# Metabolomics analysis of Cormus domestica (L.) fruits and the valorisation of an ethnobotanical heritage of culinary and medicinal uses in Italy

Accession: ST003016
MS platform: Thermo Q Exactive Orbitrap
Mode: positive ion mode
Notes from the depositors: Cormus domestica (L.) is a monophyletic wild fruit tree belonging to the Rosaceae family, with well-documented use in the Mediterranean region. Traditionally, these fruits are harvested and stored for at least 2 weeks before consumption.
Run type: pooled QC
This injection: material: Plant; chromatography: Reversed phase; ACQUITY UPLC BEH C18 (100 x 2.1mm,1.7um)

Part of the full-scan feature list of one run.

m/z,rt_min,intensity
290.160,4.38,3.5e6
344.228,4.38,2.9e6
318.191,4.38,2.8e6
353.084,4.38,2.2e6
363.162,4.38,1.8e6
273.133,4.38,1.5e6
245.186,4.38,1.1e6
379.100,4.38,1.1e6
436.217,4.39,2.7e6
137.060,4.39,2.2e6
165.091,4.39,2.2e6
253.104,4.40,4.4e6
239.089,4.40,3.6e6
183.101,4.40,3.5e6
163.039,4.40,2.9e6
234.133,4.40,1.5e6
377.084,4.40,1.3e6
276.180,4.40,1.3e6
290.196,4.41,4.2e6
262.165,4.41,2.3e6
169.086,4.41,6.0e6
109.101,4.41,3.0e6
245.138,4.41,2.0e6
470.370,4.41,1.5e6
127.112,4.42,2.6e6
145.122,4.42,2.4e6
195.099,4.42,1.6e6
129.091,4.42,1.5e6
183.062,4.43,1.0e6
389.178,4.44,6.8e6
337.092,4.44,2.7e6
359.073,4.44,2.0e6
199.094,4.44,1.4e6
354.118,4.44,1.3e6
355.102,4.45,1.2e6
147.044,4.45,2.2e6
165.088,4.45,1.9e6
239.125,4.45,1.5e6
158.096,4.45,1.3e6
143.107,4.46,1.4e6
339.107,4.46,1.4e6
325.173,4.46,1.3e6
293.147,4.46,1.9e6
245.186,4.46,1.5e6
227.125,4.47,8.0e6
487.112,4.47,1.2e6
441.116,4.47,1.1e6
205.083,4.47,3.6e6
373.183,4.47,3.2e6
297.131,4.47,2.4e6
228.159,4.47,1.2e6
165.091,4.48,2.0e6
225.109,4.49,2.5e6
346.149,4.49,3.8e6
351.105,4.50,6.7e6
403.157,4.50,1.4e6
293.136,4.50,1.4e6
211.094,4.51,7.2e6
281.099,4.51,2.9e6
341.157,4.51,2.2e6
155.106,4.51,2.0e6
281.136,4.51,1.3e6
329.157,4.51,3.3e6
435.183,4.51,1.8e6
129.052,4.52,5.0e6
134.996,4.52,4.8e6
389.178,4.53,6.6e6
183.063,4.53,2.0e6
367.136,4.53,1.3e6
371.167,4.53,1.2e6
264.196,4.54,4.7e6
291.120,4.54,2.2e6
123.044,4.54,1.4e6
207.099,4.55,6.8e6
167.107,4.55,3.0e6
193.049,4.55,2.9e6
337.092,4.55,2.5e6
359.074,4.55,1.5e6
163.039,4.55,1.5e6
228.086,4.55,1.4e6
139.112,4.55,2.2e6
233.042,4.55,1.9e6
294.191,4.56,2.9e6
127.112,4.56,1.5e6
287.089,4.56,1.3e6
521.220,4.56,3.1e6
185.115,4.56,2.6e6
189.112,4.56,1.0e6
127.075,4.57,1.1e6
211.130,4.58,7.9e6
153.127,4.58,5.5e6
261.112,4.58,5.2e6
319.115,4.58,2.7e6
115.075,4.58,2.7e6
306.191,4.58,3.3e6
362.241,4.58,3.2e6
278.160,4.58,2.9e6
340.259,4.58,1.5e6
299.089,4.59,1.1e6
187.133,4.60,7.6e6
185.117,4.60,1.8e6
127.075,4.60,1.4e6
385.147,4.61,1.2e6
125.039,4.62,3.2e6
279.121,4.62,2.5e6
297.131,4.62,2.3e6
173.985,4.62,2.2e6
285.131,4.62,1.4e6
112.966,4.62,1.1e6
341.157,4.62,1.1e6
277.104,4.63,1.4e6
345.152,4.63,1.4e6
269.136,4.63,9.5e6
295.115,4.63,5.5e6
146.154,4.63,5.3e6
215.125,4.64,7.6e6
407.263,4.64,2.2e6
290.160,4.64,1.5e6
318.191,4.64,1.2e6
123.117,4.64,6.5e6
375.126,4.64,4.1e6
107.085,4.64,3.1e6
151.112,4.64,2.5e6
411.199,4.64,1.1e6
189.127,4.64,1.1e6
335.133,4.64,1.0e6
159.101,4.65,4.0e6
177.112,4.65,2.6e6
225.148,4.65,2.1e6
370.170,4.65,2.1e6
149.096,4.65,1.7e6
135.117,4.65,1.6e6
435.183,4.65,1.2e6
161.132,4.65,1.1e6
169.122,4.66,4.1e6
250.201,4.66,1.9e6
163.112,4.66,1.2e6
329.157,4.66,6.3e6
387.201,4.66,5.2e6
183.065,4.66,2.0e6
352.233,4.66,1.0e6
469.168,4.67,2.7e6
541.225,4.67,1.6e6
127.075,4.67,1.0e6
464.212,4.67,1.6e6
393.209,4.68,6.2e6
294.191,4.68,4.9e6
388.254,4.68,3.4e6
371.227,4.68,1.2e6
306.191,4.68,3.6e6
278.160,4.68,2.6e6
407.188,4.68,2.0e6
255.120,4.68,1.9e6
121.101,4.68,1.4e6
287.089,4.68,1.4e6
402.233,4.68,1.3e6
421.168,4.68,1.3e6
295.151,4.68,1.1e6
169.050,4.68,1.0e6
293.136,4.69,1.3e6
181.122,4.69,1.1e6
416.212,4.69,1.1e6
209.115,4.70,7.8e6
193.050,4.70,7.8e6
377.084,4.70,6.4e6
251.089,4.70,5.0e6
245.186,4.70,3.5e6
378.236,4.70,2.8e6
410.262,4.70,2.5e6
355.102,4.70,2.3e6
274.165,4.70,1.9e6
356.254,4.70,1.7e6
209.153,4.70,1.6e6
453.118,4.70,1.3e6
127.075,4.71,1.3e6
211.130,4.71,7.4e6
153.127,4.71,4.7e6
272.185,4.71,1.9e6
249.110,4.72,5.6e6
244.154,4.72,1.8e6
277.104,4.73,4.0e6
300.180,4.73,1.6e6
272.149,4.73,1.5e6
325.139,4.73,1.3e6
153.034,4.73,1.2e6
605.220,4.73,1.1e6
471.183,4.74,7.0e6
287.149,4.74,2.3e6
221.114,4.74,1.8e6
213.109,4.75,2.6e6
285.131,4.75,1.7e6
263.089,4.75,1.1e6
411.199,4.75,1.6e6
389.217,4.76,1.1e6
173.153,4.77,4.3e6
373.183,4.77,3.7e6
191.164,4.77,3.1e6
155.143,4.77,1.4e6
227.089,4.77,1.3e6
353.217,4.78,8.0e6
